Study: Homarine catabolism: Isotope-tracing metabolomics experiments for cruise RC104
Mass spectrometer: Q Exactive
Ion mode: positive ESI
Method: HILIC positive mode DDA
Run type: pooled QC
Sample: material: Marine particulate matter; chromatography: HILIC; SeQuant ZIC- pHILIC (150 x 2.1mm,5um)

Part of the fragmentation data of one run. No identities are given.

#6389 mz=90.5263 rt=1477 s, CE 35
ions <- data.frame(mzs = c(56.966, 60.045, 70.013, 70.066, 72.045, 72.081, 73.004, 73.085, 79.019, 88.024),
  intensities = c(50, 7, 3, 4, 8, 100, 4, 8, 17, 8))

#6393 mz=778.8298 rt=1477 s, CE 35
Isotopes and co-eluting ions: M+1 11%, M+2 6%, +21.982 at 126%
ions <- data.frame(mzs = c(128.954, 340.882, 446.846, 486.839, 504.850),
  intensities = c(69, 9, 31, 100, 5))

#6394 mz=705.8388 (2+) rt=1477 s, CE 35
ions <- data.frame(mzs = c(128.954, 446.846, 466.843, 467.345, 658.775, 764.739, 822.742, 870.703),
  intensities = c(73, 11, 100, 5, 7, 28, 14, 6))

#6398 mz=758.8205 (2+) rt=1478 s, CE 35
ions <- data.frame(mzs = c(128.954, 764.739, 870.703, 888.714, 910.695, 911.699, 954.674),
  intensities = c(100, 8, 18, 5, 68, 4, 4))

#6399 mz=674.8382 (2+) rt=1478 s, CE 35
ions <- data.frame(mzs = c(128.954, 446.846, 466.843, 467.344, 658.774, 764.739, 822.742, 870.703),
  intensities = c(97, 23, 100, 6, 7, 35, 15, 7))

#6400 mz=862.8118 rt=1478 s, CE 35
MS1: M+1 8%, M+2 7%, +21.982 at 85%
ions <- data.frame(mzs = c(128.954, 552.811),
  intensities = c(100, 82))

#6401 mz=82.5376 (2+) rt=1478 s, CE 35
ions <- data.frame(mzs = c(62.025, 71.030, 71.530, 80.035, 82.538, 100.025, 118.035),
  intensities = c(4, 100, 8, 22, 5, 5, 4))

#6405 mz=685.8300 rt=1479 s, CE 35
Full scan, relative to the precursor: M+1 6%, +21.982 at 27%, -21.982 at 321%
ions <- data.frame(mzs = c(62.983, 128.954, 499.829),
  intensities = c(6, 100, 5))

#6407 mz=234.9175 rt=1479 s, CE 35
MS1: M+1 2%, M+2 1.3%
ions <- data.frame(mzs = c(128.954),
  intensities = c(100))

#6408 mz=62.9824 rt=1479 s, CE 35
ions <- data.frame(mzs = c(58.108, 58.110, 60.393, 62.982),
  intensities = c(2, 2, 2, 100))

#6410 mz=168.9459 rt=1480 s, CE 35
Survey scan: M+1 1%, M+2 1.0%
ions <- data.frame(mzs = c(128.954),
  intensities = c(100))

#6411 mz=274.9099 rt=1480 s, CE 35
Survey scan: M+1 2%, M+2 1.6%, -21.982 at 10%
ions <- data.frame(mzs = c(128.954, 234.918, 274.910),
  intensities = c(100, 6, 7))

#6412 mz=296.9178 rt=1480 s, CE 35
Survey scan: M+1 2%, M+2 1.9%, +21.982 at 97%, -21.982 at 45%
ions <- data.frame(mzs = c(128.954, 234.918, 252.929),
  intensities = c(100, 37, 4))

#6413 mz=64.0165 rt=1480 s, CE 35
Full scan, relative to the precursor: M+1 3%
ions <- data.frame(mzs = c(50.296, 62.387),
  intensities = c(95, 100))

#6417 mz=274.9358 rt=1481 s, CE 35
ions <- data.frame(mzs = c(128.954, 234.918),
  intensities = c(100, 5))

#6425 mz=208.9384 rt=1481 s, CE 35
ions <- data.frame(mzs = c(128.954),
  intensities = c(100))

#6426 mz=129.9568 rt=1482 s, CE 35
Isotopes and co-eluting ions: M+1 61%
ions <- data.frame(mzs = c(52.960, 62.982, 129.957),
  intensities = c(1, 16, 100))

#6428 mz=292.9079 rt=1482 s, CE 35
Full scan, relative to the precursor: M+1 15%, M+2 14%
ions <- data.frame(mzs = c(128.954, 226.936, 292.908),
  intensities = c(100, 9, 22))

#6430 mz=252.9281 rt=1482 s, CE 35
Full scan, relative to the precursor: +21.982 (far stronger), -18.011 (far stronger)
ions <- data.frame(mzs = c(128.954, 226.936, 234.918),
  intensities = c(100, 7, 6))

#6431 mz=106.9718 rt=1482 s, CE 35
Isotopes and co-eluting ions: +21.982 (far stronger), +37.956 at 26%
ions <- data.frame(mzs = c(52.567, 53.887, 53.950, 54.178, 60.053, 62.679, 64.674, 67.303, 67.927, 70.651, 80.515, 80.518, 84.123, 100.748),
  intensities = c(84, 77, 71, 84, 84, 79, 79, 72, 100, 99, 82, 73, 92, 82))

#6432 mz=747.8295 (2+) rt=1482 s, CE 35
ions <- data.frame(mzs = c(128.954, 499.828, 500.330, 658.775, 764.739, 870.703, 888.714),
  intensities = c(100, 88, 6, 5, 9, 47, 18))

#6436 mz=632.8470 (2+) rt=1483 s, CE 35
ions <- data.frame(mzs = c(128.954, 340.882, 446.846, 464.858, 764.739),
  intensities = c(68, 8, 100, 5, 10))

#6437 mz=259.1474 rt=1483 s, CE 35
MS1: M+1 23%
ions <- data.frame(mzs = c(73.055, 128.954, 219.760, 253.219),
  intensities = c(3, 100, 12, 3))

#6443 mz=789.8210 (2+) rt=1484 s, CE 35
ions <- data.frame(mzs = c(128.954, 519.825, 764.739, 870.703, 888.714, 910.696, 911.700),
  intensities = c(100, 6, 9, 19, 5, 79, 4))

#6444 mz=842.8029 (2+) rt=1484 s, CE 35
ions <- data.frame(mzs = c(128.954, 572.807, 573.308, 594.795, 764.739, 870.703, 910.692, 976.667, 1016.660, 1060.637, 1082.631),
  intensities = c(68, 100, 7, 8, 5, 13, 3, 32, 26, 4, 14))

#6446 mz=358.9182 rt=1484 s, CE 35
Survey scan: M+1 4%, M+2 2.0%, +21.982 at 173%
ions <- data.frame(mzs = c(128.954, 234.918, 340.882),
  intensities = c(100, 3, 10))

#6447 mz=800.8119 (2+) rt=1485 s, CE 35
ions <- data.frame(mzs = c(128.954, 552.811, 976.667),
  intensities = c(62, 100, 18))

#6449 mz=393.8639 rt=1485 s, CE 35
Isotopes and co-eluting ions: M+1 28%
ions <- data.frame(mzs = c(128.954),
  intensities = c(100))

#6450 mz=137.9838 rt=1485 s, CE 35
ions <- data.frame(mzs = c(138.018, 138.055, 138.066, 138.092, 138.103),
  intensities = c(31, 79, 100, 76, 42))

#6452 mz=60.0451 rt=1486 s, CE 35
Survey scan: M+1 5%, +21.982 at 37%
ions <- data.frame(mzs = c(60.045),
  intensities = c(100))

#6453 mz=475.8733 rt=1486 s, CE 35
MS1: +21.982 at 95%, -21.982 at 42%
ions <- data.frame(mzs = c(62.982, 128.954),
  intensities = c(4, 100))

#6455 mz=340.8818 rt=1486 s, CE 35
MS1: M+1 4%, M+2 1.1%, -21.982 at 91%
ions <- data.frame(mzs = c(128.954, 234.918, 340.882),
  intensities = c(100, 9, 11))

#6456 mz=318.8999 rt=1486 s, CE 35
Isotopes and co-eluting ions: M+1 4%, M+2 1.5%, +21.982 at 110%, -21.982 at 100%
ions <- data.frame(mzs = c(128.954, 234.918, 274.910),
  intensities = c(100, 7, 27))

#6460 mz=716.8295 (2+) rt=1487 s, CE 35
ions <- data.frame(mzs = c(128.954, 340.882, 446.846, 464.857, 486.839, 499.829, 504.850, 764.740, 870.703, 888.714),
  intensities = c(95, 7, 45, 4, 100, 28, 5, 3, 29, 8))

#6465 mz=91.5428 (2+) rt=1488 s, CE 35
ions <- data.frame(mzs = c(61.984, 64.532, 69.874, 72.995, 73.085, 75.270, 80.035, 80.535, 89.040, 100.025, 101.026, 118.035, 119.036, 176.764),
  intensities = c(9, 9, 10, 10, 11, 10, 99, 25, 10, 100, 15, 80, 10, 10))

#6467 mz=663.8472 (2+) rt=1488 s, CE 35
ions <- data.frame(mzs = c(128.954, 446.846, 447.348, 658.774, 764.739),
  intensities = c(81, 100, 5, 5, 31))

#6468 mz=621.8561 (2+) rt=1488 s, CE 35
ions <- data.frame(mzs = c(128.954, 413.860, 414.363, 552.811, 658.775, 698.767),
  intensities = c(100, 84, 5, 4, 28, 29))

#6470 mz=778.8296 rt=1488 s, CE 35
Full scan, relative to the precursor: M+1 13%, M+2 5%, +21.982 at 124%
ions <- data.frame(mzs = c(128.954, 340.882, 358.893, 446.846, 464.858, 486.839, 504.850),
  intensities = c(63, 9, 3, 31, 3, 100, 6))

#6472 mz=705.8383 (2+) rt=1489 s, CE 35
ions <- data.frame(mzs = c(128.954, 214.332, 446.847, 466.843, 467.344, 658.775, 764.739, 822.742, 870.704),
  intensities = c(73, 4, 16, 100, 5, 6, 27, 15, 6))

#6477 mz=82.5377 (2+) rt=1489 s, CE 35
ions <- data.frame(mzs = c(62.025, 71.030, 71.530, 80.035, 82.538, 100.025, 118.035),
  intensities = c(4, 100, 10, 23, 4, 6, 3))

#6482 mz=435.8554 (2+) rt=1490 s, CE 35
ions <- data.frame(mzs = c(128.954, 658.775, 698.768),
  intensities = c(100, 4, 7))

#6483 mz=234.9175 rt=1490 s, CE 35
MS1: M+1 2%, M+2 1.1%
ions <- data.frame(mzs = c(128.954),
  intensities = c(100))

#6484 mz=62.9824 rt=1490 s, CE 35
ions <- data.frame(mzs = c(51.106, 60.495, 62.983),
  intensities = c(2, 1, 100))

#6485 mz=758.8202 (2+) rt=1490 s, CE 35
ions <- data.frame(mzs = c(128.954, 764.739, 870.703, 888.714, 910.696, 911.699, 954.674),
  intensities = c(100, 8, 18, 4, 68, 3, 3))

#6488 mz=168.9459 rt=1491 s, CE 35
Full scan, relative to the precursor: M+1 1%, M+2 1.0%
ions <- data.frame(mzs = c(128.954),
  intensities = c(100))

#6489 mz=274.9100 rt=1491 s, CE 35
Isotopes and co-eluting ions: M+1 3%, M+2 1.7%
ions <- data.frame(mzs = c(128.954, 234.918, 274.910),
  intensities = c(100, 6, 7))

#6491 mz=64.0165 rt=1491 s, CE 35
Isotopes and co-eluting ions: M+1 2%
ions <- data.frame(mzs = c(50.590, 58.719, 59.813, 60.760),
  intensities = c(100, 87, 79, 93))

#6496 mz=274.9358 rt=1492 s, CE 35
ions <- data.frame(mzs = c(128.954, 234.918),
  intensities = c(100, 6))

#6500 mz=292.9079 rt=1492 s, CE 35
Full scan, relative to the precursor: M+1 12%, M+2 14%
ions <- data.frame(mzs = c(128.954, 226.936, 292.908),
  intensities = c(100, 8, 22))

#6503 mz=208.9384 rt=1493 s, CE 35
ions <- data.frame(mzs = c(128.954),
  intensities = c(100))

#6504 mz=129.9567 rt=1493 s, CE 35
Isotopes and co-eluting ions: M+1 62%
ions <- data.frame(mzs = c(62.982, 129.957),
  intensities = c(18, 100))

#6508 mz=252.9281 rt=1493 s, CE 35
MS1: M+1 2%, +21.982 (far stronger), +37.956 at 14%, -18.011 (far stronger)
ions <- data.frame(mzs = c(128.954, 226.936, 234.918),
  intensities = c(100, 7, 6))

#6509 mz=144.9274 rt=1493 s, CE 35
ions <- data.frame(mzs = c(67.926, 77.072, 119.118, 144.927),
  intensities = c(1, 1, 1, 100))

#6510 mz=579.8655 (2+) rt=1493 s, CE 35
ions <- data.frame(mzs = c(128.954, 393.864, 552.811, 658.775),
  intensities = c(100, 31, 4, 40))

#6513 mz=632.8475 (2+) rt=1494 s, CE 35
ions <- data.frame(mzs = c(128.954, 340.882, 446.846, 464.857, 764.740),
  intensities = c(69, 9, 100, 5, 11))

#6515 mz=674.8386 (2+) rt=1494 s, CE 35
ions <- data.frame(mzs = c(128.954, 144.928, 446.846, 466.843, 467.344, 658.776, 764.739, 822.743, 870.704),
  intensities = c(100, 6, 21, 92, 5, 8, 33, 15, 7))

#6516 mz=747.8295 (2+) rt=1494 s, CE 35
ions <- data.frame(mzs = c(128.954, 499.829, 500.330, 658.775, 764.740, 870.704, 888.714),
  intensities = c(100, 79, 4, 4, 9, 46, 16))

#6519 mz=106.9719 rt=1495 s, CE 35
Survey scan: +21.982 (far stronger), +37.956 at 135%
ions <- data.frame(mzs = c(50.997, 62.037, 62.982, 76.918),
  intensities = c(79, 87, 100, 96))

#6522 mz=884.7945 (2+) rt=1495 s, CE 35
ions <- data.frame(mzs = c(128.954, 446.846, 552.810, 592.803, 605.792, 606.294, 614.791, 870.704, 976.668, 1082.631),
  intensities = c(60, 4, 40, 100, 57, 4, 4, 4, 3, 25))

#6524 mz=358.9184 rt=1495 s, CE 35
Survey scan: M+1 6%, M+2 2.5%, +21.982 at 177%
ions <- data.frame(mzs = c(128.954, 234.918, 340.882),
  intensities = c(100, 3, 10))
